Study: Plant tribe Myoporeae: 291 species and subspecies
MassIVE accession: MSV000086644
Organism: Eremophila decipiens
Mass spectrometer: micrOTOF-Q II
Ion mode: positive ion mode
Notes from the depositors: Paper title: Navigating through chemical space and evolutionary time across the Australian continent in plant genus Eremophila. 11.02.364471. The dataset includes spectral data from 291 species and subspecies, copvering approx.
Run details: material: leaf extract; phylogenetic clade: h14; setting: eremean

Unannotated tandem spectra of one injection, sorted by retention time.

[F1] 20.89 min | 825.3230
335.2442 : 36%; 545.1465 : 46%; 675.2640 : 52%; 676.2915 : 68%; 677.3444 : 33%; 693.2865 : 40%; 700.8656 : 36%; 796.0862 : 39%; 807.3163 : 84%; 807.3682 : 100%; 807.4506 : 63%; 808.3436 : 86%; 808.4267 : 46%; 808.6097 : 33%; 823.3054 : 48%; 823.4374 : 34%

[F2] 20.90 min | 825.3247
293.1953 : 22%; 335.2681 : 23%; 545.1555 : 41%; 657.2719 : 37%; 657.3688 : 24%; 675.2958 : 55%; 693.2711 : 22%; 807.3538 : 100%; 808.2934 : 22%; 808.3741 : 38%; 809.4016 : 25%; 822.2468 : 20%

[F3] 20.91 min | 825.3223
657.2589 : 32%; 657.3167 : 23%; 675.2626 : 38%; 693.3206 : 25%; 720.9408 : 11%; 807.3329 : 100%; 808.3323 : 44%; 809.3470 : 19%

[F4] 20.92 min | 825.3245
545.1502 : 13%; 657.2604 : 29%; 675.2920 : 39%; 676.2607 : 12%; 676.3071 : 20%; 689.9490 : 10%; 693.2831 : 11%; 694.2928 : 15%; 766.3903 : 11%; 807.3455 : 100%; 808.3531 : 40%; 809.3412 : 18%; 823.4359 : 10%; 823.5555 : 16%

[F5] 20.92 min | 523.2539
103.0550 : 5%; 105.0715 : 22%; 131.0495 : 100%; 132.0544 : 12%; 133.0620 : 10%; 205.0845 : 5%; 219.1144 : 3%; 221.0808 : 20%; 245.0755 : 4%; 245.0920 : 7%; 249.0757 : 4%; 259.1316 : 5%; 263.0938 : 17%; 264.1110 : 5%; 273.1776 : 5%; 311.9313 : 3%; 315.1950 : 54%; 316.1985 : 6%; 333.2072 : 20%; 334.2013 : 5%; 357.2050 : 54%; 358.2065 : 11%; 375.2206 : 13%; 447.2235 : 4%; 471.2785 : 4%; 505.2604 : 6%; 507.2741 : 13%; 508.2802 : 3%

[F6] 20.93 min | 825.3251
329.2309 : 9%; 469.2510 : 9%; 545.1465 : 17%; 563.1473 : 10%; 647.4543 : 8%; 657.2733 : 17%; 675.2927 : 25%; 676.2962 : 11%; 693.2917 : 17%; 801.4895 : 10%; 807.3328 : 100%; 808.3334 : 47%; 808.9456 : 9%; 809.3503 : 10%

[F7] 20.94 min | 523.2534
103.0533 : 8%; 105.0692 : 16%; 131.0498 : 100%; 132.0534 : 11%; 133.0654 : 7%; 203.0688 : 4%; 221.0822 : 14%; 245.0837 : 5%; 245.1254 : 4%; 245.1640 : 4%; 259.1329 : 4%; 263.0932 : 20%; 264.1003 : 3%; 273.1769 : 3%; 287.2000 : 4%; 291.1371 : 3%; 315.1955 : 28%; 316.2007 : 4%; 333.2042 : 14%; 357.2060 : 37%; 358.2175 : 7%; 375.2134 : 10%; 505.2532 : 6%; 507.2711 : 9%

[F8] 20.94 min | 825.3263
81.0292 : 7%; 545.1519 : 14%; 545.1993 : 12%; 657.2997 : 16%; 658.2962 : 8%; 675.2795 : 30%; 676.2920 : 11%; 693.2751 : 12%; 694.2822 : 10%; 807.3348 : 100%; 807.4667 : 25%; 808.3489 : 36%; 809.3546 : 9%

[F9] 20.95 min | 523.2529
103.0519 : 4%; 105.0715 : 4%; 131.0493 : 100%; 132.0533 : 8%; 221.0819 : 8%; 263.0877 : 14%; 315.1956 : 17%; 333.2037 : 5%; 357.2061 : 24%; 358.2128 : 5%; 375.2252 : 5%; 505.2617 : 5%; 506.2557 : 3%

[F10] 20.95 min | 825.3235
545.1276 : 21%; 657.2394 : 13%; 657.2878 : 18%; 658.2853 : 9%; 675.2803 : 39%; 676.2764 : 9%; 677.3742 : 10%; 680.2350 : 9%; 693.2699 : 15%; 791.5154 : 9%; 807.3372 : 100%; 808.3293 : 50%; 809.3394 : 11%; 823.4866 : 14%; 823.7646 : 8%

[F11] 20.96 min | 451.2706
99.0817 : 5%; 105.0699 : 29%; 145.1017 : 6%; 159.1286 : 5%; 175.0754 : 12%; 185.1130 : 8%; 189.0922 : 100%; 190.1002 : 12%; 193.0782 : 9%; 199.1470 : 6%; 203.1050 : 8%; 217.1546 : 5%; 221.0784 : 6%; 227.1801 : 5%; 241.2007 : 6%; 241.2536 : 5%; 245.1223 : 6%; 255.2091 : 6%; 265.1967 : 5%; 283.2042 : 19%; 301.2262 : 11%; 301.3214 : 6%; 315.0852 : 16%; 446.9019 : 6%

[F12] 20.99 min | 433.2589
79.0546 : 5%; 105.0705 : 41%; 117.0829 : 6%; 145.0983 : 19%; 171.1180 : 4%; 173.0980 : 4%; 175.0737 : 12%; 175.1144 : 5%; 189.0913 : 100%; 190.0933 : 17%; 203.1066 : 11%; 213.1655 : 7%; 241.1900 : 9%; 241.2277 : 7%; 259.1463 : 6%

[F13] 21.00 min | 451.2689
105.0696 : 33%; 145.0992 : 10%; 159.1193 : 3%; 175.0742 : 12%; 185.1324 : 3%; 189.0910 : 100%; 190.0955 : 10%; 199.1478 : 6%; 203.1045 : 18%; 204.1113 : 3%; 213.1632 : 9%; 227.1777 : 8%; 241.1919 : 6%; 255.2085 : 3%; 283.2059 : 14%; 301.2159 : 10%; 315.0887 : 5%

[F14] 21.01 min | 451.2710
105.0706 : 27%; 133.0647 : 8%; 145.1011 : 7%; 175.0740 : 9%; 189.0920 : 100%; 190.0959 : 15%; 199.1463 : 4%; 203.1057 : 11%; 213.1657 : 5%; 227.1772 : 6%; 241.1956 : 7%; 255.2152 : 4%; 283.2043 : 13%; 301.2155 : 10%; 302.2152 : 3%

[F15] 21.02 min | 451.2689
105.0702 : 33%; 106.0721 : 3%; 133.0656 : 5%; 145.1008 : 7%; 175.0728 : 11%; 185.1343 : 3%; 189.0908 : 100%; 190.0943 : 12%; 203.1069 : 13%; 213.1648 : 5%; 227.1768 : 5%; 241.1956 : 6%; 283.2051 : 12%; 301.2147 : 12%

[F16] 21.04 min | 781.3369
184.0756 : 39%; 519.1568 : 43%; 611.2317 : 26%; 631.2901 : 100%; 631.3547 : 38%; 632.2988 : 47%; 649.3058 : 49%; 779.3211 : 46%; 779.4070 : 50%

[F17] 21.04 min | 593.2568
558.3079 : 39%; 591.2613 : 100%

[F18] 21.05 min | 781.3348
137.1389 : 18%; 184.0702 : 19%; 519.1786 : 22%; 631.3027 : 61%; 632.3307 : 33%; 633.4038 : 30%; 649.3098 : 100%; 650.3253 : 37%; 650.5103 : 19%; 727.7951 : 20%; 779.3291 : 18%

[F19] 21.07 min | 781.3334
519.1746 : 50%; 520.1617 : 28%; 631.2884 : 100%; 649.2942 : 97%; 649.3776 : 87%; 650.2984 : 30%

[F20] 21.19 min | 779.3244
131.0472 : 99%; 221.1394 : 80%; 329.2089 : 76%; 479.1404 : 78%; 631.2968 : 75%; 632.2957 : 68%; 649.3033 : 100%

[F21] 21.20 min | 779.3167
131.0521 : 98%; 519.2150 : 50%; 631.2571 : 50%; 649.2923 : 100%; 650.3237 : 78%; 672.0530 : 56%; 684.3154 : 50%

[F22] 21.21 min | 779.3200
131.0482 : 100%; 132.0539 : 27%; 184.1327 : 26%; 465.3794 : 30%; 625.3682 : 26%; 631.2843 : 56%; 631.4142 : 29%; 632.2760 : 32%; 649.3050 : 64%; 650.3036 : 41%

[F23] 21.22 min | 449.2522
103.0541 : 9%; 131.0503 : 100%; 132.0542 : 12%; 189.0904 : 10%

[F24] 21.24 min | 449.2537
103.0545 : 10%; 131.0485 : 100%; 132.0525 : 13%; 189.0902 : 14%; 190.0972 : 3%

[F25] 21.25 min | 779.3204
131.0515 : 92%; 132.0858 : 24%; 219.2099 : 24%; 276.2181 : 29%; 519.1689 : 49%; 631.2987 : 100%; 631.3696 : 43%; 632.3007 : 21%; 649.3146 : 52%; 650.3568 : 39%

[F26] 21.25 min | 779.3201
103.0522 : 22%; 104.0550 : 19%; 131.0470 : 100%; 519.1732 : 18%; 615.5571 : 19%; 631.2952 : 69%; 632.3171 : 19%; 649.2949 : 58%; 650.3262 : 20%

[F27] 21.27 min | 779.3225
131.0485 : 60%; 400.4589 : 28%; 519.1711 : 35%; 520.1724 : 31%; 631.2944 : 94%; 632.2917 : 57%; 649.3130 : 100%; 650.3114 : 43%

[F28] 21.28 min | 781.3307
131.0569 : 13%; 261.1712 : 13%; 419.1802 : 12%; 519.1284 : 11%; 631.3328 : 27%; 632.3035 : 15%; 649.2953 : 36%; 649.3904 : 21%; 650.3089 : 23%; 662.6298 : 13%; 779.3463 : 100%

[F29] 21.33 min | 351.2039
71.0817 : 7%; 97.1074 : 5%; 111.0806 : 8%; 163.0350 : 9%; 165.0542 : 12%; 181.0536 : 27%; 189.0563 : 11%; 190.0592 : 5%; 203.0710 : 100%; 204.0684 : 12%; 207.0705 : 9%; 208.0630 : 8%; 217.0891 : 14%; 221.0813 : 55%; 222.0866 : 7%; 235.0929 : 5%; 315.1928 : 17%; 316.2018 : 6%

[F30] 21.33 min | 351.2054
69.0692 : 8%; 81.0674 : 5%; 123.0546 : 5%; 163.0360 : 13%; 165.0550 : 8%; 181.0459 : 13%; 189.0544 : 13%; 203.0697 : 100%; 204.0760 : 12%; 204.1315 : 6%; 205.0773 : 6%; 207.0661 : 14%; 217.0869 : 11%; 221.0812 : 43%; 221.1372 : 5%; 222.0871 : 7%; 223.0968 : 5%; 315.1972 : 23%; 316.2047 : 5%; 333.2125 : 6%
